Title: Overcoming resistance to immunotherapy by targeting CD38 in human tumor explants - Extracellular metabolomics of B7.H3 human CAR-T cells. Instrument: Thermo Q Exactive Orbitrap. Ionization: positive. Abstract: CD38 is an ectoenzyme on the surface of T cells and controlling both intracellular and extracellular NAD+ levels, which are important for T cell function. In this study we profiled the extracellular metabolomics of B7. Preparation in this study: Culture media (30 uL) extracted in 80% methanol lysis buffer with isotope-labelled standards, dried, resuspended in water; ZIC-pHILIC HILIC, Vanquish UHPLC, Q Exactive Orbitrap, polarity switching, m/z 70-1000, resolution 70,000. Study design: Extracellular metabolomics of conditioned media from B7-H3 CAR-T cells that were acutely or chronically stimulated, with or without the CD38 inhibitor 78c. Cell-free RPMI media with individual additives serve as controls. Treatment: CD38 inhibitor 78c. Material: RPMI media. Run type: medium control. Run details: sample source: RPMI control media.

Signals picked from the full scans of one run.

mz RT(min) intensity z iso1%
494.142 2.00 3.6e6 1 28
352.132 2.02 9.0e7 1 19
307.111 2.02 3.4e7 1 19
91.054 2.02 1.2e7 1 11
353.117 2.02 6.6e6 1 12
686.231 2.02 4.1e6 1 35
669.205 2.02 3.8e6 1 44
335.079 2.04 4.9e6 - -
176.063 2.04 4.9e6 - -
161.040 2.04 3.8e6 - -
160.034 2.04 3.7e6 - -
432.280 2.08 9.2e6 1 22
309.127 2.10 2.8e8 1 16
388.254 2.10 1.3e7 1 17
351.101 2.10 6.9e6 1 20
643.225 2.10 4.6e6 1 34
228.159 2.11 5.0e7 1 13
331.109 2.11 8.1e6 1 20
344.228 2.13 1.8e7 1 17
327.201 2.13 3.8e6 - -
249.135 2.15 1.7e7 1 13
251.175 2.15 5.1e6 1 18
300.202 2.17 2.7e7 1 13
283.175 2.17 1.8e7 1 13
197.129 2.19 6.8e6 1 10
250.107 2.19 5.5e6 1 17
190.119 2.19 3.8e6 - -
352.132 2.21 2.5e8 1 17
239.149 2.21 1.2e8 1 10
528.181 2.21 3.2e7 1 27
192.160 2.21 2.7e7 1 10
256.175 2.21 2.6e7 1 9
216.123 2.21 1.6e7 1 12
353.118 2.21 1.2e7 1 11
550.163 2.21 6.9e6 1 27
374.114 2.21 6.2e6 1 17
227.103 2.21 6.2e6 1 12
325.122 2.21 5.0e6 1 15
183.077 2.21 3.9e6 - -
202.086 2.21 3.9e6 - -
374.171 2.21 3.6e6 1 23
454.110 2.23 1.2e7 1 22
240.123 2.23 6.7e6 1 14
260.139 2.25 6.9e6 1 14
239.066 2.31 4.1e7 1 11
212.095 2.31 2.0e7 1 8
515.170 2.31 9.7e6 1 25
195.123 2.36 3.2e7 1 9
184.061 2.36 1.1e7 - -
171.113 2.38 5.5e6 - -
250.119 2.38 5.0e6 1 15
213.087 2.38 4.5e6 1 25
206.093 2.38 3.8e6 1 10
178.086 2.42 1.8e7 1 12
114.091 2.42 1.5e7 1 6
169.134 2.46 8.6e6 1 12
167.082 2.48 9.1e7 1 8
195.077 2.48 3.6e6 1 11
104.071 2.50 5.2e6 1 5
127.039 2.50 4.8e6 1 7
181.026 2.52 1.0e7 1 6
172.133 2.56 5.3e6 1 12
125.071 2.61 6.6e6 1 7
151.097 2.67 1.8e7 1 6
185.092 2.67 9.5e6 - -
168.123 2.67 4.0e6 1 7
194.081 2.73 3.5e7 1 11
171.077 2.73 6.8e6 1 9
124.063 2.75 7.8e6 1 7
215.103 2.77 5.3e6 1 10
137.071 2.77 4.7e6 1 9
169.097 2.79 6.1e6 - -
211.108 2.79 3.8e6 1 11
111.055 2.83 6.0e6 1 6
154.098 2.85 3.7e6 1 8
166.098 2.87 1.2e8 1 9
149.071 2.87 1.4e7 1 8
190.098 2.87 7.0e6 1 11
155.082 2.89 3.7e7 - -
102.055 2.94 2.5e7 1 5
118.086 2.94 5.1e6 - -
155.082 2.96 5.0e7 1 8
134.081 2.96 2.0e7 1 6
128.051 2.96 4.0e6 1 5
123.059 3.00 3.6e6 - -
243.098 3.02 6.3e7 1 10
79.021 3.02 3.4e7 1 3
134.081 3.02 2.0e7 - -
123.055 3.04 7.0e8 1 7
90.055 3.04 3.7e6 - -
79.021 3.06 3.0e7 1 3
124.052 3.06 4.9e6 1 6
167.093 3.10 4.8e7 1 8
190.050 3.10 5.5e6 1 13
118.086 3.10 3.7e6 - -
246.170 3.12 1.2e7 1 13
425.138 3.12 8.2e6 1 20
263.096 3.12 6.8e6 1 12
90.055 3.12 6.2e6 1 3
200.055 3.12 4.6e6 1 11
